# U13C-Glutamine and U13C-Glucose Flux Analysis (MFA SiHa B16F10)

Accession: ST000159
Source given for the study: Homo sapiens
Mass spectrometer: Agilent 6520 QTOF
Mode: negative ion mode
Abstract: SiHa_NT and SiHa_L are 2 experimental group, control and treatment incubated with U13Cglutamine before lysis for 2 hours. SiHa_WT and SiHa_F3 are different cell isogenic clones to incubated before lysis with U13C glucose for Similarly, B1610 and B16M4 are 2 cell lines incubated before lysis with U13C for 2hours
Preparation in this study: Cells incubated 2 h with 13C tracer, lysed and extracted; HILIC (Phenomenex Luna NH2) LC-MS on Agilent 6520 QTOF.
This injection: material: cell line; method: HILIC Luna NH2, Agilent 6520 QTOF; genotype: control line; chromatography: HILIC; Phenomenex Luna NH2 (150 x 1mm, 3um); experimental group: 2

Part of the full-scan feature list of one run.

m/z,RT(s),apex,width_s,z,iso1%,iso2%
136.936,398,3.0e3,114,-,-,-
790.544,398,2.4e3,54,-,-,-
173.093,398,2.3e3,96,-,-,-
174.956,398,1.7e3,115,-,-,-
373.063,398,1.6e3,15,-,-,-
115.073,398,1.4e3,54,-,-,-
171.135,398,1.2e3,23,-,-,-
599.502,400,2.7e3,40,1,41,22
794.560,400,2.6e3,46,-,-,-
430.062,400,2.0e3,52,-,-,-
428.109,400,1.8e3,37,-,-,-
259.106,400,1.7e3,82,-,-,-
117.066,400,1.3e3,11,-,-,-
795.575,401,2.4e3,45,-,-,-
197.021,401,2.3e3,73,-,-,-
389.306,401,1.5e3,79,-,-,-
155.946,401,1.2e3,117,-,-,-
355.092,402,2.1e3,44,-,-,-
272.102,402,1.5e3,77,-,-,-
286.098,402,1.1e3,8,-,-,-
335.137,403,2.4e3,106,-,-,-
580.504,403,1.5e3,40,-,-,-
125.003,403,1.2e3,29,-,-,-
699.498,404,1.1e3,48,-,-,-
295.086,404,1.0e3,6,-,-,-
432.145,405,1.9e3,85,1,39,-
431.118,405,1.5e3,21,-,-,-
244.082,405,1.2e3,14,-,-,-
575.484,405,1.2e3,42,-,-,-
829.617,405,1.2e3,51,1,77,83
348.152,406,2.0e3,68,-,-,-
578.498,406,1.4e3,35,1,55,-
576.496,406,1.3e3,14,-,-,-
736.528,406,1.2e3,34,-,-,-
116.962,406,1.2e3,67,-,-,-
171.096,406,1.1e3,7,-,-,-
256.095,407,3.5e3,87,-,-,-
331.123,407,1.3e3,33,-,-,-
354.854,408,1.0e3,13,-,-,-
131.073,409,1.9e3,17,-,-,-
228.161,409,1.4e3,7,-,-,-
576.490,409,1.3e3,39,-,-,-
582.511,409,1.3e3,38,-,-,-
388.132,410,1.5e3,20,-,-,-
168.042,410,1.4e3,50,-,-,-
355.157,410,1.1e3,14,-,-,-
574.480,411,3.3e3,35,-,-,-
573.483,411,2.5e3,38,-,-,-
345.128,411,2.3e3,15,-,-,-
824.597,411,2.3e3,53,1,72,-
173.956,411,1.9e3,159,-,-,-
171.136,411,1.5e3,98,-,-,-
388.815,411,1.4e3,54,-,-,-
256.234,411,1.0e3,48,-,-,-
235.181,412,2.3e3,33,-,-,-
793.567,412,1.7e3,11,-,-,-
223.049,412,1.7e3,14,-,-,-
334.138,412,1.5e3,43,-,-,-
241.072,412,1.1e3,16,-,-,-
479.174,413,1.7e3,68,-,-,-
442.166,413,1.0e3,7,-,-,-
285.046,414,1.3e3,9,-,-,-
176.982,414,1.2e3,106,-,-,-
158.084,415,1.1e3,30,-,-,-
255.234,416,3.4e3,14,-,-,-
171.099,416,1.1e3,14,-,-,-
596.524,418,3.4e3,34,-,-,-
601.234,418,1.3e3,63,-,-,-
352.856,418,1.3e3,33,-,-,-
320.127,419,1.5e3,14,-,-,-
120.039,420,2.2e3,124,-,-,-
131.070,420,1.3e3,8,-,-,-
390.813,420,1.1e3,64,-,-,-
597.528,421,1.6e3,33,-,-,-
291.105,421,1.2e3,25,-,-,-
387.162,421,1.0e3,10,-,-,-
459.149,422,1.6e3,15,-,-,-
968.000,423,1.7e3,75,-,-,-
165.064,423,1.0e3,6,-,-,-
389.307,425,1.5e3,41,-,-,-
247.040,426,1.7e3,9,-,-,-
218.024,426,1.6e3,15,-,-,-
174.055,426,1.3e3,16,-,-,-
407.155,428,2.4e3,77,-,-,-
360.127,428,2.2e3,70,-,-,-
239.078,428,1.7e3,18,-,-,-
939.643,429,2.5e3,46,-,-,-
229.092,429,2.2e3,10,-,-,-
93.034,429,2.2e3,67,-,-,-
212.079,429,2.0e3,34,-,-,-
791.323,429,1.3e3,23,-,-,-
285.045,429,1.3e3,11,-,-,-
697.281,429,1.1e3,29,-,-,-
333.123,429,1.0e3,19,-,-,-
147.060,430,1.5e3,6,-,-,-
212.076,430,1.3e3,7,-,-,-
694.271,430,1.2e3,28,-,-,-
388.126,430,1.1e3,15,-,-,-
243.178,431,3.4e3,29,-,-,-
556.199,431,1.7e3,9,-,-,-
717.527,431,1.7e3,54,-,-,-
459.152,431,1.5e3,41,-,-,-
117.065,431,1.3e3,21,-,-,-
556.205,432,1.4e3,44,-,-,-
211.077,433,3.3e3,107,-,-,-
160.042,433,2.9e3,27,-,-,-
808.516,433,1.4e3,33,-,-,-
352.854,433,1.2e3,34,-,-,-
147.063,434,2.0e3,5,-,-,-
441.159,434,1.6e3,21,-,-,-
359.115,434,1.3e3,18,-,-,-
848.611,434,1.3e3,61,-,-,-
791.330,434,1.3e3,9,-,-,-
291.101,434,1.2e3,30,-,-,-
619.432,434,1.0e3,40,-,-,-
716.522,435,3.5e3,54,-,-,-
235.179,435,2.0e3,43,-,-,-
386.817,435,1.3e3,102,-,-,-
466.169,436,1.3e3,24,-,-,-
238.026,436,1.1e3,12,-,-,-
618.429,437,2.3e3,40,-,-,-
74.024,437,1.7e3,30,-,-,-
942.651,437,1.3e3,24,1,59,-
616.429,438,2.1e3,38,-,-,-
393.146,438,1.2e3,8,-,-,-
640.223,439,2.2e3,38,1,35,-
166.019,439,1.6e3,20,-,-,-
940.646,439,1.6e3,54,-,-,-
443.128,439,1.0e3,33,-,-,-
743.543,440,2.1e3,22,1,60,-
774.545,440,1.4e3,26,1,63,-
942.654,440,1.3e3,20,-,-,-
643.236,440,1.0e3,28,-,-,-
117.056,442,2.7e3,19,-,-,-
286.101,442,1.4e3,42,-,-,-
421.078,442,1.1e3,56,-,-,-
229.093,443,1.8e3,28,-,-,-
849.603,443,1.2e3,62,-,-,-
847.610,445,2.4e3,76,-,-,-
388.814,445,1.2e3,79,-,-,-
378.097,445,1.2e3,32,-,-,-
448.304,446,3.4e3,32,1,36,-
768.544,447,2.0e3,66,1,53,-
177.040,447,2.0e3,92,-,-,-
218.021,448,1.9e3,60,-,-,-
239.071,448,1.3e3,27,-,-,-
784.515,449,1.2e3,36,1,58,-
965.659,449,1.2e3,53,-,-,-
158.081,450,2.1e3,33,-,-,-
212.075,450,1.2e3,18,-,-,-
487.078,453,2.5e3,30,-,-,-
441.152,453,1.8e3,13,-,-,-
435.073,454,3.1e3,31,-,-,-
758.500,454,1.8e3,33,1,60,-
276.058,454,1.5e3,17,-,-,-
533.218,454,1.2e3,13,-,-,-
485.081,455,2.6e3,26,-,-,-
80.916,455,1.8e3,30,-,-,-
238.025,455,1.2e3,14,-,-,-
280.025,456,2.0e3,44,-,-,-
78.918,456,1.9e3,25,-,-,-
846.597,456,1.9e3,74,-,-,-
391.132,456,1.0e3,6,-,-,-
433.074,457,3.1e3,30,-,-,-
121.028,458,1.5e3,54,-,-,-
389.037,458,1.2e3,24,-,-,-
345.099,458,1.2e3,7,-,-,-
267.001,458,1.2e3,13,-,-,-
391.033,458,1.1e3,18,-,-,-
728.536,459,1.6e3,35,1,57,-
811.530,461,2.8e3,47,-,-,-
497.201,462,2.2e3,45,-,-,-
479.171,462,1.2e3,20,-,-,-
148.041,462,1.2e3,10,-,-,-
399.095,463,3.5e3,56,-,-,-
275.106,464,1.6e3,176,-,-,-
393.139,464,1.6e3,68,-,-,-
389.305,464,1.2e3,21,-,-,-
262.068,465,3.6e3,58,-,-,-
164.066,465,2.7e3,12,-,-,-
276.056,465,2.1e3,33,-,-,-
214.143,465,1.9e3,24,-,-,-
203.068,465,1.5e3,7,-,-,-
147.062,466,2.6e3,52,-,-,-
1041.040,467,1.8e3,32,1,23,-
443.135,467,1.2e3,14,-,-,-
120.040,468,1.9e3,56,-,-,-
318.100,468,1.6e3,6,-,-,-
840.558,468,1.5e3,61,1,80,-
328.064,468,1.3e3,20,-,-,-
361.139,469,1.8e3,57,-,-,-
345.093,469,1.1e3,8,-,-,-
307.107,469,1.1e3,12,-,-,-
238.025,471,1.2e3,18,-,-,-
530.118,471,1.2e3,32,-,-,-
360.130,472,1.5e3,20,-,-,-
258.918,473,1.2e3,35,-,-,-
746.524,473,1.1e3,70,-,-,-
354.033,474,2.2e3,54,-,-,-
345.087,474,1.6e3,11,-,-,-
245.088,474,1.5e3,26,-,-,-
391.127,474,1.3e3,19,-,-,-
372.151,475,2.0e3,42,-,-,-
343.037,475,1.9e3,25,-,-,-
407.153,475,1.3e3,25,-,-,-
190.052,476,3.1e3,38,-,-,-
193.053,476,2.9e3,68,-,-,-
353.143,476,1.9e3,32,-,-,-
289.058,476,1.8e3,40,-,-,-
220.064,476,1.0e3,11,-,-,-
465.161,478,1.8e3,22,-,-,-
392.288,478,1.1e3,58,-,-,-
763.524,479,3.0e3,36,-,-,-
171.001,479,1.9e3,18,-,-,-
148.043,479,1.3e3,28,-,-,-
134.059,480,3.0e3,53,-,-,-
209.066,481,1.1e3,23,-,-,-
417.072,482,2.0e3,49,-,-,-
764.527,483,1.5e3,38,-,-,-
286.100,484,1.1e3,51,-,-,-
472.203,484,1.1e3,19,-,-,-
815.552,484,1.0e3,48,1,69,-
277.077,484,1.0e3,15,-,-,-
272.097,484,1.0e3,17,-,-,-
434.127,485,1.0e3,30,-,-,-
274.052,486,1.1e3,22,-,-,-
61.987,486,1.1e3,27,-,-,-
143.104,486,1.1e3,20,-,-,-
354.028,488,1.0e3,4,-,-,-
778.566,488,1.0e3,9,-,-,-
775.537,489,1.5e3,93,-,-,-
331.114,490,1.4e3,20,-,-,-
236.016,490,1.1e3,20,-,-,-
375.151,491,1.9e3,26,-,-,-
331.262,491,1.3e3,11,-,-,-
330.118,492,2.5e3,25,-,-,-
140.031,493,2.5e3,20,-,-,-
275.103,493,1.5e3,21,-,-,-
292.014,493,1.1e3,16,-,-,-
225.077,493,1.0e3,19,-,-,-
259.091,494,3.5e3,21,-,-,-
372.148,494,1.2e3,12,-,-,-
343.092,494,1.1e3,18,-,-,-
265.045,495,3.0e3,17,-,-,-
200.052,495,1.1e3,28,-,-,-
304.129,496,1.3e3,10,-,-,-
802.590,497,1.2e3,56,1,62,-
572.488,497,1.2e3,10,-,-,-
266.148,498,1.1e3,43,-,-,-
316.111,499,2.6e3,17,-,-,-
238.024,500,1.3e3,11,-,-,-
330.110,501,1.7e3,8,-,-,-
819.598,501,1.4e3,24,-,-,-
319.126,501,1.2e3,19,-,-,-
389.305,501,1.0e3,38,-,-,-
444.130,502,1.8e3,11,-,-,-
372.151,502,1.2e3,12,-,-,-
574.493,503,2.1e3,58,-,-,-
805.601,503,1.0e3,67,-,-,-
700.526,504,3.2e3,73,-,-,-
177.036,504,1.0e3,20,-,-,-
208.070,505,1.4e3,32,-,-,-
181.964,506,2.2e3,24,-,-,-
804.600,506,2.0e3,52,-,-,-
330.102,506,1.4e3,7,-,-,-
677.544,506,1.0e3,69,-,-,-
795.559,506,1.0e3,15,-,-,-
381.105,507,1.0e3,6,-,-,-
520.109,509,1.2e3,14,-,-,-
753.549,510,1.4e3,64,-,-,-
289.063,511,1.1e3,13,-,-,-
701.530,512,1.8e3,61,1,36,-
307.111,512,1.4e3,19,1,29,-
143.106,512,1.3e3,52,-,-,-
681.568,512,1.2e3,22,-,-,-
210.929,512,1.1e3,19,-,-,-
390.120,512,1.1e3,9,-,-,-
306.061,512,1.1e3,8,-,-,-
822.580,513,1.3e3,17,-,-,-
800.552,513,1.1e3,35,-,-,-
571.498,514,2.6e3,13,-,-,-
391.121,514,2.2e3,120,-,-,-
307.106,514,1.2e3,11,1,32,-
124.996,515,1.8e3,10,-,-,-
521.111,515,1.5e3,59,-,-,-
573.492,515,1.5e3,59,-,-,-
276.053,515,1.3e3,8,-,-,-
778.561,516,2.2e3,61,-,-,-
637.202,516,1.9e3,9,-,-,-
295.082,516,1.5e3,27,-,-,-
806.592,516,1.2e3,39,-,-,-
798.561,516,1.1e3,26,-,-,-
774.533,517,3.0e3,96,-,-,-
390.127,517,1.1e3,16,-,-,-
388.820,517,1.0e3,10,-,-,-
120.045,518,1.3e3,14,-,-,-
833.609,518,1.0e3,47,-,-,-
214.142,519,1.4e3,24,-,-,-
823.579,519,1.1e3,51,-,-,-
124.992,520,2.1e3,20,-,-,-
292.070,521,3.0e3,54,-,-,-
635.207,522,3.1e3,115,-,-,-
755.553,522,1.2e3,65,-,-,-
248.042,523,2.7e3,11,-,-,-
779.566,523,1.8e3,62,-,-,-
797.555,523,1.6e3,36,-,-,-
329.095,524,2.3e3,16,-,-,-
680.570,525,2.0e3,84,-,-,-
751.546,526,2.6e3,85,-,-,-
328.152,526,1.6e3,16,-,-,-
372.146,526,1.4e3,31,-,-,-
373.121,526,1.3e3,24,-,-,-
684.589,527,2.5e3,97,-,-,-
263.052,527,2.1e3,27,-,-,-
636.210,527,1.8e3,80,-,-,-
445.216,527,1.1e3,17,-,-,-
388.822,527,1.0e3,11,-,-,-
571.494,528,3.0e3,51,-,-,-
519.110,528,2.6e3,100,-,-,-
726.541,528,1.9e3,63,-,-,-
776.559,529,2.6e3,104,-,-,-
752.543,529,1.7e3,62,-,-,-
332.089,529,1.5e3,10,-,-,-
390.122,530,1.2e3,13,-,-,-
754.549,531,2.0e3,73,-,-,-
290.063,531,1.4e3,23,-,-,-
271.152,531,1.2e3,12,-,-,-
330.092,532,1.9e3,18,-,-,-
317.093,532,1.2e3,16,-,-,-
683.586,533,1.8e3,104,-,-,-
175.084,534,2.5e3,10,-,-,-
783.571,534,2.1e3,93,1,45,43
572.494,534,1.6e3,53,-,-,-
756.551,534,1.1e3,36,1,74,-
638.209,534,1.1e3,47,-,-,-
217.026,535,1.1e3,20,-,-,-
327.027,537,3.1e3,65,-,-,-
794.550,537,2.9e3,110,1,54,-
782.564,537,2.5e3,100,-,-,-
304.059,537,2.3e3,51,-,-,-
347.091,537,2.1e3,40,-,-,-
685.592,537,1.2e3,81,-,-,-
515.157,537,1.1e3,14,-,-,-
295.079,537,1.1e3,17,-,-,-
178.005,538,1.6e3,31,-,-,-
423.091,538,1.2e3,32,-,-,-
326.027,539,3.4e3,9,-,-,-
777.560,539,1.5e3,119,-,-,-
220.051,539,1.3e3,22,-,-,-
343.099,539,1.1e3,20,-,-,-
372.141,540,1.3e3,6,-,-,-
339.032,541,2.7e3,56,-,-,-
391.116,543,1.7e3,7,-,-,-
120.046,543,1.6e3,22,-,-,-
341.030,543,1.5e3,31,-,-,-
262.058,543,1.1e3,13,-,-,-
317.088,543,1.1e3,6,-,-,-
157.118,544,1.6e3,10,-,-,-
445.205,544,1.2e3,26,-,-,-
288.065,545,2.8e3,98,-,-,-
283.261,545,2.2e3,58,-,-,-
297.025,545,1.0e3,7,-,-,-
364.120,545,1.0e3,16,-,-,-
245.091,546,3.3e3,28,-,-,-
276.046,546,2.0e3,42,-,-,-
368.244,546,1.8e3,95,-,-,-
422.109,547,1.2e3,21,-,-,-
520.111,547,1.1e3,27,-,-,-
846.536,547,1.1e3,14,-,-,-
176.007,548,3.3e3,61,-,-,-
372.144,549,1.9e3,14,-,-,-
290.063,549,1.4e3,6,-,-,-
637.207,550,2.1e3,96,-,-,-
423.094,550,1.2e3,8,-,-,-
797.560,551,1.7e3,67,-,-,-
373.122,551,1.5e3,23,-,-,-
275.049,551,1.1e3,23,-,-,-
330.082,552,2.4e3,11,-,-,-
405.143,552,1.9e3,40,-,-,-
332.091,552,1.8e3,21,-,-,-
306.063,552,1.1e3,7,-,-,-
316.063,553,1.8e3,36,-,-,-
521.118,553,1.3e3,25,-,-,-
304.061,554,2.0e3,16,-,-,-
390.124,554,1.6e3,34,-,-,-
796.559,554,1.4e3,80,-,-,-
222.037,554,1.1e3,13,-,-,-
276.049,555,1.9e3,7,-,-,-
367.028,555,1.1e3,16,-,-,-
171.134,555,1.1e3,31,-,-,-
402.137,556,1.3e3,19,-,-,-
420.143,556,1.1e3,31,-,-,-
303.073,556,1.0e3,9,-,-,-
815.562,557,1.6e3,83,-,-,-
417.074,557,1.3e3,9,-,-,-
220.059,558,1.7e3,13,-,-,-
423.090,558,1.3e3,17,-,-,-
187.104,558,1.1e3,8,-,-,-
346.090,559,1.4e3,67,-,-,-
232.921,559,1.4e3,32,-,-,-
